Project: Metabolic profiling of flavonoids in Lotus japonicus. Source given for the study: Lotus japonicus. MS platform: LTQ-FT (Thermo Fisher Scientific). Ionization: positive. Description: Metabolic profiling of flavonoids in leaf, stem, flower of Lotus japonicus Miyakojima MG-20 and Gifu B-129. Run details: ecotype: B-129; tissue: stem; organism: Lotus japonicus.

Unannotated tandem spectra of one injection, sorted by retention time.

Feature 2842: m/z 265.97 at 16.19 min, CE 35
249.14 : 100

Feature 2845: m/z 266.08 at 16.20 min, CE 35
249.03 : 100

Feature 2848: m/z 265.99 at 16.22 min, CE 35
249.06 : 100

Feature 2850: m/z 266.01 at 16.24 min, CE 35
249.07 : 100

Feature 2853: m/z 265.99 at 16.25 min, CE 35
249.05 : 100

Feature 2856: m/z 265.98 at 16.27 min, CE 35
249.05 : 100

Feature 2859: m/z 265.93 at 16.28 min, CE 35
248.94 : 100
180.18 : 4

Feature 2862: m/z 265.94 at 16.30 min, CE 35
249.20 : 100
248.38 : 16
180.13 : 9
163.04 : 4

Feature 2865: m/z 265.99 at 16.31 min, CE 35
249.12 : 100
248.38 : 15
179.99 : 11
162.90 : 5

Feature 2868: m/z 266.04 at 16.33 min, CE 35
249.06 : 100
248.06 : 19
180.06 : 15
163.02 : 7

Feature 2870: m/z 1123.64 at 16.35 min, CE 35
1065.64 : 100
1066.65 : 54
1105.61 : 21
1067.60 : 19
1106.64 : 14
994.57 : 7
995.57 : 5
1107.75 : 5
1095.69 : 4

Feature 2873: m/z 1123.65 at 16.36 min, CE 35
1065.63 : 100
1066.65 : 58
1105.66 : 25
1067.58 : 20
1106.64 : 16
994.55 : 8
1107.61 : 5
995.60 : 5
1037.69 : 4
1095.66 : 3

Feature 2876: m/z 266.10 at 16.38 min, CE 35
249.06 : 100
180.03 : 52
248.10 : 50
162.87 : 21
144.91 : 7
220.91 : 5
181.10 : 4

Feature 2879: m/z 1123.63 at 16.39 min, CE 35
1065.58 : 100
1066.62 : 64
1105.62 : 25
1067.62 : 19
1106.68 : 17
994.53 : 7
1107.74 : 5
995.60 : 4
1095.55 : 4
863.57 : 3
1037.61 : 3

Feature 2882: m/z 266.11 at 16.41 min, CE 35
249.06 : 100
248.05 : 71
180.11 : 67
162.88 : 33
145.06 : 9
181.21 : 6
220.79 : 5
224.68 : 4

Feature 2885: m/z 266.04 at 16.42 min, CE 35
248.08 : 100
180.02 : 93
249.17 : 83
162.90 : 44
144.99 : 14
181.11 : 9
220.91 : 6
224.51 : 5
163.91 : 3

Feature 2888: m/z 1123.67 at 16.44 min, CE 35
1065.59 : 100
1066.62 : 65
1105.66 : 23
1106.65 : 17
1067.61 : 17
994.54 : 7
995.58 : 5
1107.76 : 5
1037.60 : 4
1095.59 : 4
1096.68 : 3

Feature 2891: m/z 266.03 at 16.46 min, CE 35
248.07 : 100
180.04 : 99
249.12 : 77
162.87 : 46
145.03 : 13
181.13 : 7
224.64 : 6
220.98 : 5
164.03 : 4

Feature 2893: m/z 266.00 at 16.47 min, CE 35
248.10 : 100
179.98 : 95
249.08 : 71
162.90 : 44
145.01 : 15
224.68 : 11
181.06 : 7
220.88 : 6

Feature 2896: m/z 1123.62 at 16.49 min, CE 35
1065.63 : 100
1066.63 : 59
1105.59 : 26
1067.71 : 18
1106.67 : 15
994.58 : 9
1107.65 : 5
1095.62 : 4
1037.64 : 4

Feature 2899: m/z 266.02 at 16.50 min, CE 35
248.09 : 100
180.04 : 98
249.10 : 63
162.89 : 45
144.99 : 14
224.56 : 10
220.76 : 7
181.17 : 7
164.04 : 3

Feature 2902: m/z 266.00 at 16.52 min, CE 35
180.05 : 100
248.13 : 91
249.13 : 62
162.84 : 47
145.08 : 14
247.42 : 12
224.64 : 9
180.96 : 6
164.02 : 5
220.81 : 4

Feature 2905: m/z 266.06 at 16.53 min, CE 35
180.05 : 100
248.06 : 98
249.04 : 70
162.89 : 44
145.04 : 18
224.59 : 7
220.80 : 6
181.10 : 6
163.93 : 4

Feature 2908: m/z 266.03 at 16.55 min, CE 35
248.07 : 100
180.08 : 97
249.05 : 82
162.89 : 43
145.11 : 13
181.18 : 9
224.54 : 8
220.75 : 7
163.88 : 3

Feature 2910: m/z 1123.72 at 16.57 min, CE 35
1065.64 : 100
1066.66 : 58
1105.68 : 22
1067.71 : 20
1106.63 : 13
994.60 : 8
1107.71 : 6
995.60 : 3
1095.78 : 3
1037.70 : 3

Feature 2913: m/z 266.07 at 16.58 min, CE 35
249.09 : 100
248.05 : 90
180.02 : 86
162.85 : 38
145.04 : 14
181.16 : 6
224.59 : 6
220.73 : 3
164.02 : 3

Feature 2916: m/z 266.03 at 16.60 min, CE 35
249.08 : 100
180.04 : 74
248.08 : 73
162.86 : 34
145.04 : 14
224.50 : 5
180.98 : 4
220.76 : 4
163.92 : 3

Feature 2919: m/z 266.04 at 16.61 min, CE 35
249.07 : 100
180.01 : 42
248.07 : 41
163.02 : 18
145.09 : 6
181.16 : 5

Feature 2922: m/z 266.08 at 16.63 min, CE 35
249.08 : 100
180.01 : 28
248.15 : 25
163.07 : 10
145.09 : 4

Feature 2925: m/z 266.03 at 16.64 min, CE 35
249.12 : 100
248.05 : 24
180.15 : 17
163.05 : 8

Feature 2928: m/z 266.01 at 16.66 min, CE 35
249.06 : 100
248.07 : 19
180.02 : 18
162.91 : 8
145.08 : 3

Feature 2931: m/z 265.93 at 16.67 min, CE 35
249.09 : 100
248.36 : 24
180.02 : 13
162.94 : 6

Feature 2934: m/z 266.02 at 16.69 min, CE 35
249.05 : 100
248.28 : 17
180.17 : 10
162.98 : 5

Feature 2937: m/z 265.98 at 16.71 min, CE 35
248.98 : 100
180.07 : 8
162.85 : 4

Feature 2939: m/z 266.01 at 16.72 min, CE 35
249.09 : 100
248.36 : 18
180.07 : 8
162.99 : 4

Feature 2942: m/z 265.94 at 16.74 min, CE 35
249.04 : 100
248.31 : 14
180.16 : 8
162.99 : 3

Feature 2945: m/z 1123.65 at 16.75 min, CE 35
1065.65 : 100
1066.63 : 59
1105.64 : 24
1067.58 : 20
1106.69 : 16
994.56 : 7
1107.80 : 5
995.61 : 5
1095.69 : 4
1037.69 : 3

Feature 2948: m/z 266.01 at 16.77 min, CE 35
249.04 : 100
248.38 : 12
180.09 : 7

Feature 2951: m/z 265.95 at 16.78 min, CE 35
248.99 : 100
180.09 : 5

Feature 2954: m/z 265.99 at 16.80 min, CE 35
249.20 : 100
248.43 : 14
180.03 : 8
163.06 : 3

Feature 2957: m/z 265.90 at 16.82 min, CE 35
248.99 : 100
180.05 : 6
162.95 : 3

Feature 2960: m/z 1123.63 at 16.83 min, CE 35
1065.63 : 100
1066.61 : 60
1105.67 : 23
1067.66 : 19
1106.64 : 14
994.59 : 8
995.56 : 5
1107.74 : 5
1096.58 : 3
1095.72 : 3
1038.58 : 3

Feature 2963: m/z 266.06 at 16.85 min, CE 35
249.20 : 100
248.45 : 11
180.15 : 5

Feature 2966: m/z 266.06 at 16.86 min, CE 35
249.01 : 100
180.12 : 4

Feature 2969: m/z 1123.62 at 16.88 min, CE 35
1065.58 : 100
1066.59 : 64
1105.57 : 26
1067.68 : 24
1106.58 : 15
1107.71 : 6
994.80 : 6
1037.61 : 5
995.63 : 4
1095.56 : 3

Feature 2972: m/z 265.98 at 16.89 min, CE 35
249.11 : 100
180.01 : 3

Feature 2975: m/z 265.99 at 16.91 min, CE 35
249.12 : 100

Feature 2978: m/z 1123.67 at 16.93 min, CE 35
1065.57 : 100
1066.63 : 63
1105.60 : 24
1067.68 : 20
1106.67 : 15
994.62 : 7
1107.77 : 5
995.63 : 4
1095.61 : 3

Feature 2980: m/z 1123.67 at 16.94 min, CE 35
1065.60 : 100
1066.60 : 59
1105.59 : 22
1067.62 : 17
1106.58 : 15
994.57 : 8
1107.77 : 5
995.58 : 4

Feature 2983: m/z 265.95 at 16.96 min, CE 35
249.07 : 100
180.01 : 4

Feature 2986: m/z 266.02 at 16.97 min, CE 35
249.01 : 100

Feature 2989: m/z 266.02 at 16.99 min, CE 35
248.99 : 100

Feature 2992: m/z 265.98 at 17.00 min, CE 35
249.06 : 100

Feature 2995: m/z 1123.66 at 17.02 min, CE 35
1065.63 : 100
1066.66 : 61
1105.65 : 27
1067.72 : 19
1106.69 : 16
994.53 : 8
1107.62 : 6
1037.51 : 5
995.53 : 4
1095.63 : 4

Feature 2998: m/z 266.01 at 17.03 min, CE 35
249.01 : 100

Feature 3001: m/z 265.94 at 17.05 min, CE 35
249.02 : 100

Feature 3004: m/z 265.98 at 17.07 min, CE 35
249.06 : 100

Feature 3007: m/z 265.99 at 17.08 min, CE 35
249.10 : 100

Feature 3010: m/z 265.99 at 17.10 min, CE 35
249.06 : 100

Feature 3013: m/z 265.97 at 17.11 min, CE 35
249.20 : 100
248.52 : 10
